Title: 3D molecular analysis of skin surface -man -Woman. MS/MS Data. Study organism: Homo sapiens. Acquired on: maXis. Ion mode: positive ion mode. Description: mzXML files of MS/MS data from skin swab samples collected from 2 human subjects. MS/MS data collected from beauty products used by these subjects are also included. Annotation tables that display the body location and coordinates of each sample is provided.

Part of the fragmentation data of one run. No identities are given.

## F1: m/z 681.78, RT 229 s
strong (>30%): 633.29 633.79
medium (5-30%): 337.10 582.32 583.32 604.35 619.25 622.28 630.26 634.79 671.78 673.79 678.77 681.76

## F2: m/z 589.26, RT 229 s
strong (>30%): 538.29 538.80 546.78 587.25 589.26
medium (5-30%): 252.08 355.02 458.72 473.87 479.52 539.29 547.84 552.19 576.00

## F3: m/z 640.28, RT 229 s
strong (>30%): 221.14 297.14 381.48 457.84 558.33 560.33 560.84 561.18 561.30 561.34 564.35 600.82 601.49 621.12

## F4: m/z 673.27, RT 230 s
strong (>30%): 590.07 590.30 622.79 633.28 633.79 634.29
medium (5-30%): 582.32 583.33 591.36 594.37 623.29 630.82 637.06 670.74

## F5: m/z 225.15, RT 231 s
strong (>30%): 82.35 111.52 120.47 121.10 141.95 147.11 153.13 223.09 223.13 225.13
medium (5-30%): 90.68 185.00

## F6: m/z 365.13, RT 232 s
strong (>30%): 365.14
medium (5-30%): 85.87 137.19 233.93 292.07 295.21 296.16 308.39 323.17 326.21 337.67 350.49 359.26 365.20

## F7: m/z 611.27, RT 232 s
strong (>30%): 560.31 611.28
medium (5-30%): 133.09 268.19 454.89 471.59 525.91 560.84 568.27 571.83 572.33 600.27 608.26 608.77

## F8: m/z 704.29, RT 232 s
strong (>30%): 117.18 478.60 598.81 604.85 623.89 626.35 626.89 652.28 655.31 655.81 656.29 663.31 664.33 702.30

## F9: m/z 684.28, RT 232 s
strong (>30%): 601.85 604.35 604.85 605.35 633.80
medium (5-30%): 302.13 605.38 633.29 637.51 641.31 644.31 645.35 681.94 684.27

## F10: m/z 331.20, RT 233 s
strong (>30%): 149.06 331.21
medium (5-30%): 206.90 209.12 211.05 241.18 269.55 288.93 299.21 312.02 312.44 329.15 329.19 331.16

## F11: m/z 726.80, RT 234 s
strong (>30%): 281.31 646.39 648.36 648.85 666.83 667.33 668.31 669.80 677.31 677.82 678.33 685.85 723.26 725.28

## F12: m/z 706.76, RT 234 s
strong (>30%): 133.09 251.09 485.29 625.71 626.37 626.86 627.36 655.31 657.12 664.30 666.07 676.77 691.34 706.78

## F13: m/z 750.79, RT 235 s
strong (>30%): 559.11 646.27 668.90 670.41 670.47 699.33 699.84 700.33 708.52 730.64 739.79 747.31 747.79 750.80

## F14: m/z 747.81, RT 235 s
strong (>30%): 175.10 308.03 363.17 507.20 647.38 670.87 671.89 699.34 728.32 729.34 736.81 739.80 739.83 747.77

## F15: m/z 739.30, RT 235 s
strong (>30%): 193.08 568.22 648.35 648.84 656.88 659.88 682.02 693.86 696.31 699.33 699.83 715.10 728.82 736.26

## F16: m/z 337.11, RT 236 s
strong (>30%): 337.10
medium (5-30%): 103.99 128.61 145.95 152.95 160.99 192.20 226.15 249.91 263.01 277.23 283.72 288.12 322.02

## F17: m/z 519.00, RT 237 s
strong (>30%): 334.97 347.96 408.65 433.50 454.59 487.56 488.56 488.89 489.87 497.93 507.50 516.79
medium (5-30%): 302.07 503.29

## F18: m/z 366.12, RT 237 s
strong (>30%): 130.01 165.06 195.75 247.24 256.74 263.70 293.19 294.08 314.93 327.44 350.19 353.21 364.32 366.14

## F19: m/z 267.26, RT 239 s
strong (>30%): 99.11 110.05 131.08 133.09 139.83 165.13 188.15 196.17 202.98 214.55 224.18 225.83 229.18 239.16

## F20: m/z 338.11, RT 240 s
strong (>30%): 338.11
medium (5-30%): 142.53 146.09 159.52 229.40 243.19 278.17 281.18 297.04 313.04 321.31 336.23 338.23 338.34

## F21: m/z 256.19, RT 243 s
strong (>30%): 209.15 227.16 239.17 256.19
medium (5-30%): 133.10 153.12 185.65 188.27 196.92 197.09 213.93 216.57 222.99 228.16

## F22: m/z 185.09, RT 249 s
strong (>30%): 77.99 114.49 127.10 127.12 128.96 142.97 144.72 145.11 160.54 163.12 165.13
medium (5-30%): 93.07 99.08 181.96

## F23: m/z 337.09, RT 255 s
strong (>30%): 337.10
medium (5-30%): 97.05 193.12 198.13 202.62 238.39 255.57 276.01 277.36 287.51 301.04 317.48 330.88 337.16

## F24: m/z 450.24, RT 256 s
strong (>30%): 123.18 165.05 210.16 216.70 359.24 366.14 448.29 450.25
medium (5-30%): 137.61 211.04 341.24 363.15 448.06 450.20

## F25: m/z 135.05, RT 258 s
strong (>30%): 114.53 119.07 135.05 135.12
medium (5-30%): 94.04

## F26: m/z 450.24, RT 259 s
strong (>30%): 165.06 191.94 388.29 450.25
medium (5-30%): 142.09 195.16 226.17 232.14 268.18 365.61 389.30 413.04 420.25 432.25

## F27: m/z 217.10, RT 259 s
strong (>30%): 134.70 141.57 158.30 173.09 178.99 189.06 200.00 215.09 217.10
medium (5-30%): 103.05

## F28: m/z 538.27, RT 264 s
strong (>30%): 337.10 338.11
medium (5-30%): 224.16 227.60 250.86 275.83 276.15 336.87 337.20 394.08 467.63 489.48 498.50 524.25

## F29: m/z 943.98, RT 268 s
strong (>30%): 943.99
medium (5-30%): 273.10 372.99 412.42 414.83 424.78 468.88 576.76 630.41 645.79 775.58 817.06 825.95 886.71

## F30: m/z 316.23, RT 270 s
strong (>30%): 116.04 126.36 152.94 182.15 207.07 246.19 287.21
medium (5-30%): 88.93 115.79 131.09 149.07 212.93 244.17 287.06

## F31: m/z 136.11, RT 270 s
strong (>30%): 116.11 134.12 136.06 136.11
medium (5-30%): 116.04

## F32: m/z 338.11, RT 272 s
strong (>30%): 87.02 176.54 214.83 224.16 274.89 338.11
medium (5-30%): 83.20 141.68 226.84 271.27 286.06 303.13 304.22 338.24

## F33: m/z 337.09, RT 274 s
strong (>30%): 337.10
medium (5-30%): 95.44 102.28 107.42 142.72 163.30 178.09 224.16 261.60 271.46 334.77 335.17 335.19 337.19

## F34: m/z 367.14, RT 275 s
strong (>30%): 365.14
medium (5-30%): 135.06 137.05 210.81 216.74 243.10 268.96 341.24 348.07 355.23 363.69 365.19 365.23 367.16

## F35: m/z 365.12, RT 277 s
strong (>30%): 365.14
medium (5-30%): 187.07 197.37 236.97 302.28 322.10 337.91 345.26 349.19 350.02 363.00 364.83 365.21 365.32

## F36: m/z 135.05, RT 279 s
strong (>30%): 88.95 98.98 104.34 105.54 123.54 133.10 135.05
medium (5-30%): 95.59

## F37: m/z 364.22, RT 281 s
strong (>30%): 182.26 224.18 236.17 321.23 364.05 364.23
medium (5-30%): 212.89 227.04 234.21 234.74 252.91 261.94 291.10 323.11

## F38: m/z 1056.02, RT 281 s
strong (>30%): 135.05 783.16 820.81 843.86 920.25 943.99
medium (5-30%): 272.02 639.14 800.60 893.10 903.64 951.39 998.83 1036.00

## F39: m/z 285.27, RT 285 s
strong (>30%): 95.08 141.13 218.97 244.98 251.16 257.10 262.10 275.56 283.26 285.28
medium (5-30%): 118.18 149.67 228.13 241.84

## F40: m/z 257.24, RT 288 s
strong (>30%): 115.38 128.06 148.34 149.13 154.98 171.10 197.02 211.13 212.14 214.16 219.10 255.59 257.10 257.21

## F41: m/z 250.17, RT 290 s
strong (>30%): 156.03 248.09 250.18
medium (5-30%): 97.99 120.08 135.06 136.06 179.05 188.91 193.12 206.08 206.97 207.13 229.45

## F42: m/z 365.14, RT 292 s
strong (>30%): 365.13
medium (5-30%): 79.92 95.23 140.80 167.07 194.44 279.09 323.01 365.21
weak (<5%): 87.98 304.09 362.56 362.99 365.03

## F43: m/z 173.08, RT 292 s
strong (>30%): 144.97 171.06 173.08
medium (5-30%): 130.01 132.01 148.98 149.93 156.96 170.42

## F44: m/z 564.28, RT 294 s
strong (>30%): 337.11 338.11
medium (5-30%): 183.48 226.97 250.18 251.13 260.88 365.14 386.93 432.92 468.82 472.91 542.62 564.23

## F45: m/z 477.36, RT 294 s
strong (>30%): 250.17
medium (5-30%): 83.67 87.64 235.12 251.18 263.06 266.60 280.85 323.19 341.21 342.86 381.19 397.30 434.94

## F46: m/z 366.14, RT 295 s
strong (>30%): 366.13
medium (5-30%): 117.44 140.97 144.05 170.84 199.06 237.09 250.18 273.42 289.09 301.30 322.06 330.92 347.28

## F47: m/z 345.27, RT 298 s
strong (>30%): 105.03 117.66 226.22 345.17
medium (5-30%): 118.07 123.04 159.09 228.66 233.08 235.16 260.36 315.19 343.23 345.27

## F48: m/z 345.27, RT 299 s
strong (>30%): 163.07 175.85 226.22 297.07 343.12 345.20 345.29
medium (5-30%): 126.90 227.22 284.93 305.12 311.19 342.11 345.26

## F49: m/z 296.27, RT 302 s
strong (>30%): 238.22 239.22
medium (5-30%): 118.99 194.70 219.21 226.95 230.00 257.24 267.24 268.26 269.22 275.48 281.20 296.27

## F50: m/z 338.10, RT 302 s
strong (>30%): 293.20 296.97 338.10 338.14 338.28
medium (5-30%): 85.30 117.22 141.37 152.07 204.05 219.12 224.16 323.22 336.32

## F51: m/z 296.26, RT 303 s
strong (>30%): 86.21 238.22 257.24 267.24 296.26
medium (5-30%): 122.35 123.54 135.05 177.74 195.89 220.46 239.22 265.94 268.24

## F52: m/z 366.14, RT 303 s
strong (>30%): 166.97 170.55 251.17 260.11 264.58 319.09 346.71 350.28 362.22 366.14 366.27
medium (5-30%): 252.62 301.08 326.09

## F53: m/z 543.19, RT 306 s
strong (>30%): 283.09 543.20
medium (5-30%): 142.94 144.93 164.91 180.48 190.16 195.77 285.09 372.51 417.49 419.90 498.48 526.97

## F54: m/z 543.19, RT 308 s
strong (>30%): 283.09 543.20
medium (5-30%): 85.44 92.57 144.94 145.47 149.90 240.19 265.64 285.08 285.10 301.14 403.05 489.49

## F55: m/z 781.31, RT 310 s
strong (>30%): 165.88 283.09 543.20 544.20 545.18
medium (5-30%): 142.94 235.99 248.92 284.11 419.04 543.15 544.15 548.47 659.16

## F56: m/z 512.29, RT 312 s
strong (>30%): 283.09
medium (5-30%): 142.94 198.36 252.19 253.21 261.12 273.72 280.18 284.10 285.08 368.82 425.04 456.31 510.32

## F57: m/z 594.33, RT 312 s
strong (>30%): 365.14
medium (5-30%): 224.41 227.94 337.10 338.87 354.13 366.14 366.85 367.15 367.28 472.27 524.30 539.19 576.42

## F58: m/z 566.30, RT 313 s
strong (>30%): 337.11
medium (5-30%): 84.63 148.66 163.10 179.01 224.14 251.47 283.10 330.20 338.11 353.04 524.25 542.27 566.22

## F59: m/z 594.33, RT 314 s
strong (>30%): 365.14
medium (5-30%): 135.40 187.88 196.80 244.39 253.20 283.09 295.20 362.94 364.17 366.14 368.07 415.10 453.24

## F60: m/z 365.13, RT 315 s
strong (>30%): 252.19 365.13
medium (5-30%): 92.37 203.92 210.35 230.35 243.10 253.20 254.21 260.12 283.08 304.93 329.40 363.17

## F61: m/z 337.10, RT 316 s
strong (>30%): 337.10
medium (5-30%): 114.09 128.22 136.92 165.05 216.45 224.16 226.17 252.18 253.20 258.91 335.19 336.95 337.15

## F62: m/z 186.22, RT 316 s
strong (>30%): 143.96 186.22
medium (5-30%): 126.97 162.00

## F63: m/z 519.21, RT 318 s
strong (>30%): 411.94 480.48 519.22
medium (5-30%): 152.89 182.97 190.21 322.92 351.20 453.12 453.99 468.41 492.75 509.93
weak (<5%): 242.13

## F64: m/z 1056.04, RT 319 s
strong (>30%): 128.95 134.02 135.01 135.05 267.30 693.34 738.79 812.42 822.74 928.47 943.99 945.00 987.31 1006.40

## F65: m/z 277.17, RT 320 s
strong (>30%): 277.17
medium (5-30%): 143.81 201.05 201.12 222.91 227.43 248.94 258.25 274.66
weak (<5%): 162.73

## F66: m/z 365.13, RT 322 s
strong (>30%): 365.13
medium (5-30%): 87.22 123.08 220.17 226.94 244.90 247.98 298.88 324.04 324.98 339.16 342.57 360.86 363.18

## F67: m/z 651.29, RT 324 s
strong (>30%): 571.43 651.31
medium (5-30%): 128.96 238.90 292.98 305.84 337.10 399.59 481.13 483.30 485.18 535.93 545.53 594.74

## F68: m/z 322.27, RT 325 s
strong (>30%): 163.53 210.91 283.26 290.76 296.25 304.76 305.26 306.26 313.77 314.27 314.78 322.28
medium (5-30%): 188.97 207.04

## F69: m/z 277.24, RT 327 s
strong (>30%): 135.61 277.18
medium (5-30%): 191.15 227.94 240.55 255.13 257.11 269.96 277.14

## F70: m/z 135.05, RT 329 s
strong (>30%): 117.96 135.02 135.05
medium (5-30%): 115.96 135.11

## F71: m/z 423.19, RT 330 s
strong (>30%): 154.96 155.99 298.28 311.12 313.12 326.24 412.68 423.11
medium (5-30%): 149.02 161.09 246.97 319.16 345.25 385.21

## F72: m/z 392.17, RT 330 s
strong (>30%): 313.23 314.24
medium (5-30%): 106.25 120.66 149.02 209.96 210.86 238.76 289.85 291.26 311.13 366.14 371.14 390.21

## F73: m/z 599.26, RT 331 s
strong (>30%): 311.13 519.35 599.26
medium (5-30%): 142.94 177.12 228.12 279.94 289.61 312.12 313.13 431.07 473.49 520.36 521.36

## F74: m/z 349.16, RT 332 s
strong (>30%): 269.21 270.21 311.13
medium (5-30%): 115.27 271.20 284.35 291.27 294.34 329.14 349.21 349.27
weak (<5%): 270.44

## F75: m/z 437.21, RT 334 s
strong (>30%): 357.26
medium (5-30%): 155.25 293.17 342.14 356.51 357.10 358.26 358.34 359.26 361.14 379.12 403.10 419.34 437.21

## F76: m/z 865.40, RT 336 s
strong (>30%): 142.94 311.12 312.13 599.26
medium (5-30%): 142.37 157.67 277.94 288.80 309.15 442.12 597.40 600.26 601.24 602.26

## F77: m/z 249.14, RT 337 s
strong (>30%): 109.00 111.08 135.08 136.92 151.07 232.08 249.14
medium (5-30%): 80.94 156.09 205.08
weak (<5%): 224.55

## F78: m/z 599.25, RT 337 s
strong (>30%): 599.26
medium (5-30%): 96.97 105.37 142.94 151.02 164.92 208.32 311.13 311.17 312.14 337.22 514.99 579.31 593.03

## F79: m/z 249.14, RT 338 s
strong (>30%): 249.15
medium (5-30%): 149.05 169.13 209.10 233.19

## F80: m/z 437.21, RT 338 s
strong (>30%): 357.26 358.26
medium (5-30%): 129.25 192.64 193.93 265.42 281.03 317.07 330.67 355.34 355.44 360.27 437.18 437.22

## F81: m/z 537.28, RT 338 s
strong (>30%): 99.06 311.12 312.13 535.46
medium (5-30%): 152.06 209.18 262.60 313.12 316.37 369.16 437.22 498.49 535.19 535.32

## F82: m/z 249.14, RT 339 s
strong (>30%): 105.07 146.85 233.11 245.14 247.21 249.15
medium (5-30%): 173.13

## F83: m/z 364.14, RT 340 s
strong (>30%): 111.49 136.93 214.15 215.51 262.02 305.11 323.12 323.16 325.11 341.14 342.13 359.13 359.16 364.15

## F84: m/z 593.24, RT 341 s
strong (>30%): 311.12 327.10
medium (5-30%): 88.33 203.07 223.92 289.14 312.13 312.64 313.12 325.25 328.10 329.09 437.01 573.40

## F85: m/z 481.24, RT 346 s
strong (>30%): 401.29 402.29
medium (5-30%): 125.13 207.27 225.15 228.12 280.19 378.25 394.07 401.34 402.22 404.76 463.81 479.04

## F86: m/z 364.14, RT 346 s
strong (>30%): 305.12 323.12
medium (5-30%): 103.95 125.86 136.93 154.93 172.89 198.94 211.93 241.10 329.21 341.13 343.14 346.14

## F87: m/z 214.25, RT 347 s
strong (>30%): 177.95 195.14 202.91 214.25
medium (5-30%): 151.52

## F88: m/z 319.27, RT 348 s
strong (>30%): 319.27
medium (5-30%): 95.07 107.07 123.05 148.81 165.09 194.93 225.65 252.07 277.14 281.25 281.50 319.13 319.17

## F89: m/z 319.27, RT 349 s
strong (>30%): 319.27
medium (5-30%): 85.85 89.67 97.16 138.45 168.57 182.45 192.12 193.21 204.99 233.98 293.19 306.69 313.39

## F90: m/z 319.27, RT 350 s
strong (>30%): 319.27
medium (5-30%): 102.64 107.03 113.07 123.05 207.16 232.63 248.24 264.51 268.34 275.17 277.22 305.12 319.04

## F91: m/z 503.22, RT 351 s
strong (>30%): 424.26 503.22
medium (5-30%): 224.17 236.49 311.13 333.07 368.75 383.28 423.32 424.34 456.42 456.74 459.59 500.29
